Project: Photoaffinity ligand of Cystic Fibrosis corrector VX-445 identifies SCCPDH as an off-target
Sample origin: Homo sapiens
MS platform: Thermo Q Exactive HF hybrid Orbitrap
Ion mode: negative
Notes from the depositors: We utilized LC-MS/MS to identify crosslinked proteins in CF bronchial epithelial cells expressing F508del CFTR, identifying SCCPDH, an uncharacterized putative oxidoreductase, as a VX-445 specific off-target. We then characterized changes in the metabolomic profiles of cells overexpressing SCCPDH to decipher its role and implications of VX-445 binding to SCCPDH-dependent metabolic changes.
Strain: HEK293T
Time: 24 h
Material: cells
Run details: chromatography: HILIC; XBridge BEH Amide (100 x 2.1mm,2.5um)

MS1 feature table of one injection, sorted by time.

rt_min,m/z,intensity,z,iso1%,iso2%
22.52,146.965,8.8e4,-,-,-
22.53,107.025,5.1e4,-,-,-
22.56,146.965,9.0e4,-,-,-
22.57,106.041,1.2e5,-,-,-
22.58,174.956,1.0e5,-,-,-
22.60,132.867,1.3e5,-,-,-
22.61,96.970,1.7e5,-,-,-
22.65,78.959,6.3e4,-,-,-
22.69,106.041,1.2e5,-,-,-
22.73,146.965,9.0e4,-,-,-
22.73,174.956,9.9e4,-,-,-
22.80,96.970,1.6e5,-,-,-
22.82,132.867,1.1e5,-,-,-
22.82,89.024,1.8e5,-,-,-
22.83,146.965,9.0e4,-,-,-
22.89,174.956,9.7e4,-,-,-
22.90,89.024,1.8e5,-,-,-
22.92,146.965,9.1e4,-,-,-
22.93,174.956,9.5e4,-,-,-
23.07,89.024,1.8e5,-,-,-
23.07,132.867,1.2e5,-,-,-
23.13,132.867,1.0e5,-,-,-
23.18,89.024,1.7e5,-,-,-
23.25,106.041,1.3e5,-,-,-
23.25,96.970,1.5e5,-,-,-
23.27,89.024,1.7e5,-,-,-
23.36,96.970,1.5e5,-,-,-
23.42,96.970,1.5e5,-,-,-
23.56,89.024,1.8e5,-,-,-
23.76,106.041,1.5e5,-,-,-
23.77,89.024,1.8e5,-,-,-
23.87,89.024,1.8e5,-,-,-
23.94,106.041,1.0e5,-,-,-
24.11,96.970,1.3e5,-,-,-
24.12,89.024,1.8e5,-,-,-
24.17,106.041,1.1e5,-,-,-
24.22,106.041,1.0e5,-,-,-
24.25,96.970,1.4e5,-,-,-
24.25,89.024,1.7e5,-,-,-
24.63,89.024,1.7e5,-,-,-
24.63,106.041,1.7e5,1,5,-
24.77,89.024,1.7e5,-,-,-
24.82,106.040,1.8e5,-,-,-
24.95,89.024,1.6e5,-,-,-
25.01,106.041,9.8e4,-,-,-
25.10,106.041,1.1e5,1,6,-
25.18,89.024,1.7e5,-,-,-
25.20,106.041,1.1e5,1,6,-
25.29,106.041,1.1e5,-,-,-
25.41,106.041,1.3e5,-,-,-
25.46,106.041,1.2e5,-,-,-
25.70,106.041,1.4e5,-,-,-
25.85,89.024,1.5e5,-,-,-
25.88,106.041,1.2e5,-,-,-
25.95,106.041,1.7e5,-,-,-
26.18,106.040,2.4e5,-,-,-
26.32,115.920,2.3e4,-,-,-
26.33,100.933,5.0e4,-,-,-
26.62,83.025,4.7e4,-,-,-
26.74,106.041,2.4e5,1,6,-
26.86,136.862,2.5e4,-,-,-
26.87,89.024,1.6e5,-,-,-
26.88,83.025,4.3e4,-,-,-
26.92,106.041,2.4e5,1,6,-
27.01,107.036,2.6e4,-,-,-
27.12,106.041,1.8e5,-,-,-
27.26,136.862,2.2e4,-,-,-
27.28,106.041,1.7e5,1,6,-
27.67,106.041,1.8e5,-,-,-
27.75,106.041,1.3e5,-,-,-
27.82,83.025,4.4e4,-,-,-
28.00,83.025,4.0e4,-,-,-
28.14,106.041,1.9e5,1,6,-
28.22,106.041,2.0e5,-,-,-
28.33,106.041,1.5e5,-,-,-
28.45,106.040,2.3e5,1,4,-
28.56,106.041,2.2e5,-,-,-
28.65,106.041,1.2e5,-,-,-
28.70,106.041,2.5e5,-,-,-
28.83,106.041,1.9e5,1,6,-
28.87,106.041,2.3e5,-,-,-
28.99,106.041,1.8e5,-,-,-
29.08,106.041,1.8e5,-,-,-
29.30,106.041,1.6e5,-,-,-
29.42,106.041,1.6e5,-,-,-
29.45,106.041,1.2e5,-,-,-
29.57,106.041,2.1e5,-,-,-
29.64,106.041,1.5e5,-,-,-
29.67,106.041,1.8e5,1,5,-
29.71,106.041,1.0e5,-,-,-
29.78,83.025,3.0e4,-,-,-
29.90,106.041,2.0e5,1,7,-
